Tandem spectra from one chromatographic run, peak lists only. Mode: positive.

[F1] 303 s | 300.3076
peakList = [(95.085, 25), (97.101, 16), (98.067, 17), (103.075, 100), (104.078, 27), (117.092, 54), (131.044, 17), (151.916, 22), (178.057, 18), (189.870, 16)]

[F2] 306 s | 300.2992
peakList = [(93.072, 10), (95.086, 10), (97.065, 40), (97.101, 24), (103.074, 100), (107.084, 14), (117.091, 41), (121.102, 24), (138.988, 10), (198.882, 12)]

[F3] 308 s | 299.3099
peakList = [(93.069, 41), (95.086, 31), (103.076, 100), (107.083, 28), (111.080, 26), (117.091, 61), (121.099, 56), (131.108, 44), (178.898, 24), (197.194, 27)]

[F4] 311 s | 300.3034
peakList = [(93.070, 50), (95.085, 36), (97.101, 35), (103.076, 48), (109.103, 20), (113.062, 22), (117.091, 100), (121.101, 26), (121.970, 24), (198.883, 19)]

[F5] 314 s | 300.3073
peakList = [(95.087, 37), (97.101, 40), (103.075, 100), (107.084, 29), (109.100, 55), (111.079, 24), (117.092, 63), (121.102, 99), (131.107, 46), (243.239, 23)]

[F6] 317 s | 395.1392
peakList = [(108.043, 16), (185.042, 36), (202.962, 18), (232.072, 100), (233.077, 100), (234.082, 17), (248.933, 17), (277.014, 17), (324.864, 18), (364.125, 36)]

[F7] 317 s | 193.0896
peakList = [(92.028, 20), (103.055, 55), (104.060, 32), (105.070, 42), (107.050, 30), (115.055, 100), (118.041, 89), (131.051, 42), (133.063, 37), (149.058, 18)]

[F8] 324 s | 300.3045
peakList = [(93.069, 26), (97.109, 29), (103.075, 100), (117.090, 76), (121.103, 48), (131.107, 41), (135.117, 47), (139.112, 37), (139.125, 26), (173.984, 25)]

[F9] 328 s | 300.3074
peakList = [(97.065, 71), (97.100, 61), (103.075, 69), (107.085, 75), (109.101, 49), (111.079, 70), (117.089, 100), (121.099, 35), (149.132, 44), (155.061, 32)]

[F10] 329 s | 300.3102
peakList = [(95.085, 57), (97.100, 32), (103.075, 100), (107.085, 54), (113.096, 24), (117.091, 56), (135.116, 37), (139.113, 35), (165.015, 24), (241.250, 28)]

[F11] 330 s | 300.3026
peakList = [(91.055, 12), (93.070, 11), (95.088, 21), (97.101, 30), (103.075, 100), (107.088, 9), (117.091, 45), (121.102, 26), (132.941, 14), (149.131, 11)]

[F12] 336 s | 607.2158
peakList = [(230.893, 51), (240.098, 51), (324.685, 53), (383.146, 51), (386.788, 58), (427.732, 54), (428.763, 53), (447.719, 57), (532.753, 54), (589.185, 100)]

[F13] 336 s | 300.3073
peakList = [(93.070, 20), (96.089, 18), (103.075, 100), (105.078, 18), (107.086, 25), (109.099, 31), (117.091, 50), (122.109, 18), (131.107, 28), (135.116, 32)]

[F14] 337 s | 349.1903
peakList = [(126.984, 78), (136.076, 58), (140.066, 58), (164.895, 72), (165.070, 66), (215.065, 70), (215.090, 100), (223.843, 56), (263.903, 56), (329.205, 54)]

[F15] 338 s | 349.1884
peakList = [(139.004, 28), (158.969, 30), (169.011, 31), (173.096, 31), (186.934, 34), (223.059, 33), (252.905, 28), (291.965, 29), (310.135, 28), (349.187, 100)]

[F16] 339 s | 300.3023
peakList = [(91.064, 28), (97.100, 42), (103.076, 100), (109.103, 26), (125.095, 26), (131.109, 33), (135.116, 61), (173.152, 25), (218.875, 30), (282.166, 25)]

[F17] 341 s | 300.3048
peakList = [(93.070, 31), (95.087, 52), (97.099, 38), (97.135, 31), (103.076, 100), (109.100, 37), (111.079, 57), (117.090, 67), (131.106, 28), (159.114, 31)]

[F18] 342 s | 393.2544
peakList = [(149.021, 87), (150.025, 98), (193.103, 78), (200.803, 100), (212.851, 70), (219.091, 67), (222.052, 87), (225.975, 78), (289.896, 74), (296.888, 76)]

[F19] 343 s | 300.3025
peakList = [(91.053, 17), (93.068, 22), (97.064, 20), (97.103, 20), (103.074, 100), (107.085, 19), (113.060, 19), (117.091, 32), (121.100, 37), (123.116, 14)]

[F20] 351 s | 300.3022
peakList = [(95.086, 34), (97.064, 66), (97.103, 52), (103.075, 98), (107.084, 36), (109.100, 30), (117.091, 46), (121.101, 100), (129.091, 33), (237.146, 31)]

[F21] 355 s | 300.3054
peakList = [(97.100, 40), (103.076, 38), (111.080, 32), (117.091, 100), (121.100, 59), (131.105, 30), (176.960, 24), (186.832, 27), (198.884, 33), (212.842, 24)]

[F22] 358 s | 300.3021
peakList = [(93.068, 23), (95.084, 35), (97.065, 31), (97.100, 21), (98.079, 17), (103.076, 100), (109.103, 22), (117.089, 59), (119.088, 26), (220.864, 19)]

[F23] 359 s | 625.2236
peakList = [(107.967, 48), (253.121, 47), (285.995, 51), (386.186, 56), (391.902, 43), (401.154, 49), (464.162, 47), (489.109, 45), (581.221, 74), (622.037, 100)]

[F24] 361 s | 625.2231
peakList = [(197.060, 54), (306.770, 56), (328.232, 51), (344.935, 66), (360.769, 63), (419.789, 60), (543.771, 63), (607.205, 60), (622.032, 87), (623.032, 100)]

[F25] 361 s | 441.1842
peakList = [(141.076, 19), (175.990, 19), (202.962, 20), (293.728, 25), (297.815, 23), (301.139, 24), (306.121, 20), (322.876, 23), (358.122, 36), (426.010, 100)]

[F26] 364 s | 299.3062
peakList = [(93.070, 64), (95.083, 42), (103.074, 75), (107.084, 34), (117.091, 100), (124.123, 26), (131.105, 39), (154.009, 30), (203.899, 26), (218.947, 28)]

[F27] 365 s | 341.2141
peakList = [(101.058, 16), (103.073, 32), (131.105, 22), (150.125, 11), (196.135, 21), (198.110, 12), (277.924, 12), (299.292, 59), (323.223, 12), (341.209, 100)]

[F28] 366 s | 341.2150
peakList = [(97.099, 24), (103.073, 35), (108.080, 26), (111.079, 26), (117.090, 56), (213.980, 31), (249.910, 32), (268.921, 24), (273.116, 27), (299.293, 100)]

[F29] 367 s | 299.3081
peakList = [(97.103, 60), (103.075, 100), (111.080, 93), (117.090, 88), (121.099, 80), (123.117, 58), (135.120, 46), (187.938, 30), (192.911, 33), (195.174, 30)]

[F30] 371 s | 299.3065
peakList = [(93.070, 30), (95.085, 49), (97.100, 49), (103.076, 100), (107.084, 28), (109.102, 29), (117.091, 67), (121.102, 45), (161.083, 47), (223.074, 30)]

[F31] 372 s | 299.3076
peakList = [(95.085, 31), (97.099, 23), (103.075, 100), (107.086, 58), (110.105, 23), (111.117, 24), (125.094, 19), (161.083, 19), (221.923, 20), (239.068, 21)]

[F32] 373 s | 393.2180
peakList = [(110.071, 72), (165.059, 100), (166.864, 90), (215.818, 86), (254.014, 76), (255.092, 76), (278.970, 78), (286.887, 82), (347.190, 78), (375.202, 86)]

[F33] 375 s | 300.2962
peakList = [(93.069, 49), (95.084, 43), (97.065, 31), (103.075, 100), (104.078, 32), (107.086, 64), (117.092, 72), (137.131, 23), (216.923, 27), (270.191, 29)]

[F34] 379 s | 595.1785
peakList = [(295.061, 42), (299.297, 47), (325.073, 42), (379.081, 58), (391.079, 35), (409.089, 56), (410.092, 33), (427.100, 32), (457.110, 100), (481.111, 45)]

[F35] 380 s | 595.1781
peakList = [(299.292, 36), (325.068, 77), (337.068, 41), (349.069, 50), (379.082, 100), (403.080, 89), (421.097, 49), (427.107, 47), (439.103, 68), (457.114, 51)]

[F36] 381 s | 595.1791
peakList = [(232.932, 35), (295.059, 41), (295.088, 33), (299.296, 100), (349.065, 34), (379.078, 98), (423.108, 33), (457.115, 40), (541.132, 44), (553.158, 33)]

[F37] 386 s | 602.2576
peakList = [(247.096, 100), (248.101, 13), (261.112, 14), (297.132, 18), (309.113, 31), (327.121, 25), (369.133, 21), (373.131, 30), (387.147, 23), (405.154, 52)]

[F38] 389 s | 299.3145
peakList = [(89.059, 23), (95.084, 46), (97.063, 37), (103.075, 100), (109.099, 30), (111.079, 39), (117.090, 32), (121.102, 39), (125.096, 26), (135.121, 41)]

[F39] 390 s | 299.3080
peakList = [(91.055, 42), (93.072, 41), (95.085, 51), (103.076, 100), (109.098, 37), (111.080, 84), (117.090, 71), (121.099, 55), (135.115, 37), (146.129, 27)]

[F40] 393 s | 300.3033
peakList = [(93.069, 55), (103.075, 50), (107.086, 100), (117.091, 68), (121.099, 55), (183.035, 42), (188.172, 38), (216.102, 38), (246.933, 45), (290.865, 34)]

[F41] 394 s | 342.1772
peakList = [(222.068, 21), (235.075, 16), (237.090, 39), (265.085, 85), (266.089, 35), (267.066, 26), (282.088, 73), (283.094, 16), (297.111, 100), (298.117, 15)]

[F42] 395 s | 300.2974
peakList = [(95.086, 29), (97.065, 32), (97.101, 88), (103.077, 51), (117.092, 100), (118.093, 40), (123.118, 31), (131.105, 65), (142.871, 28), (276.918, 40)]

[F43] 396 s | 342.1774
peakList = [(191.086, 14), (219.080, 23), (222.067, 14), (237.090, 24), (265.086, 100), (266.089, 38), (282.090, 51), (297.111, 88), (298.118, 18), (299.128, 16)]

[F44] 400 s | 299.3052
peakList = [(93.070, 28), (95.086, 35), (97.101, 40), (103.075, 53), (107.086, 35), (109.103, 33), (117.090, 100), (121.102, 50), (125.097, 25), (163.158, 27)]

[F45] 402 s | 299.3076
peakList = [(95.087, 28), (97.066, 38), (103.073, 100), (107.085, 73), (117.091, 62), (121.101, 42), (125.098, 37), (135.117, 33), (146.127, 26), (184.021, 23)]

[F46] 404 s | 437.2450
peakList = [(96.053, 89), (115.008, 93), (280.047, 100), (289.830, 80), (302.802, 80), (365.183, 89), (385.816, 73), (394.302, 73), (422.222, 91), (423.818, 98)]

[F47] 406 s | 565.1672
peakList = [(325.070, 67), (361.072, 42), (363.088, 37), (379.080, 45), (391.084, 76), (409.089, 100), (410.096, 43), (427.101, 71), (475.108, 40), (511.129, 37)]

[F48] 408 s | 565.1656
peakList = [(295.062, 32), (307.058, 29), (325.070, 50), (337.069, 56), (379.080, 100), (391.078, 45), (391.105, 27), (409.094, 52), (427.105, 71), (493.114, 28)]

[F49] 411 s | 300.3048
peakList = [(93.071, 28), (97.065, 39), (97.100, 33), (103.075, 100), (109.103, 37), (111.080, 44), (117.093, 79), (121.102, 39), (131.107, 29), (172.940, 29)]

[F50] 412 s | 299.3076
peakList = [(93.071, 44), (95.085, 44), (98.101, 26), (103.075, 100), (107.085, 50), (117.090, 82), (117.114, 28), (121.101, 23), (125.095, 38), (131.105, 35)]

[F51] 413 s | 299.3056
peakList = [(95.085, 57), (103.075, 76), (107.085, 31), (111.078, 33), (117.090, 100), (121.101, 50), (125.097, 27), (145.122, 25), (155.973, 20), (200.972, 24)]

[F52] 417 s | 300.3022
peakList = [(93.071, 37), (95.087, 88), (103.075, 61), (111.078, 59), (117.091, 100), (145.121, 42), (182.013, 41), (208.880, 47), (215.066, 35), (233.031, 44)]

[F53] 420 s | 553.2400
peakList = [(143.087, 46), (157.102, 56), (215.110, 41), (247.096, 40), (249.125, 44), (255.087, 36), (261.122, 41), (323.133, 100), (341.140, 85), (350.194, 38)]

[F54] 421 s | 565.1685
peakList = [(295.058, 24), (307.058, 24), (325.072, 34), (337.069, 27), (379.081, 100), (397.092, 36), (409.090, 35), (427.099, 32), (433.089, 24), (475.102, 24)]

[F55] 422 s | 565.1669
peakList = [(295.060, 24), (325.072, 47), (349.071, 33), (379.082, 89), (391.081, 74), (409.091, 100), (427.102, 75), (433.089, 25), (481.117, 24), (511.122, 34)]

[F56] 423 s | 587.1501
peakList = [(131.050, 25), (358.846, 25), (408.162, 26), (450.787, 27), (468.104, 48), (479.094, 44), (497.105, 43), (551.116, 33), (569.132, 100), (587.143, 55)]

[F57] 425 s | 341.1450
peakList = [(103.074, 29), (105.033, 63), (117.091, 100), (121.100, 44), (149.131, 37), (165.070, 41), (216.037, 29), (249.132, 34), (283.006, 27), (299.296, 82)]

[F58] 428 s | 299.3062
peakList = [(89.061, 23), (91.057, 25), (103.075, 100), (107.086, 24), (109.099, 22), (117.089, 52), (135.117, 42), (143.937, 22), (164.153, 31), (167.945, 23)]

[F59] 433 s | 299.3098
peakList = [(93.072, 22), (95.086, 31), (103.075, 100), (107.087, 21), (109.100, 16), (117.091, 40), (121.103, 20), (131.106, 20), (159.137, 15), (201.042, 14)]

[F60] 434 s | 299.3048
peakList = [(93.070, 33), (97.063, 25), (97.100, 22), (103.075, 100), (107.082, 35), (109.101, 25), (111.079, 38), (111.120, 24), (117.090, 66), (121.100, 55)]

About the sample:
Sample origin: Tinospora crispa
Acquired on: maXis
This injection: material: stem extract; method: maXis QTOF, LC-MS/MS
Study: Tinospora crispa stem
MassIVE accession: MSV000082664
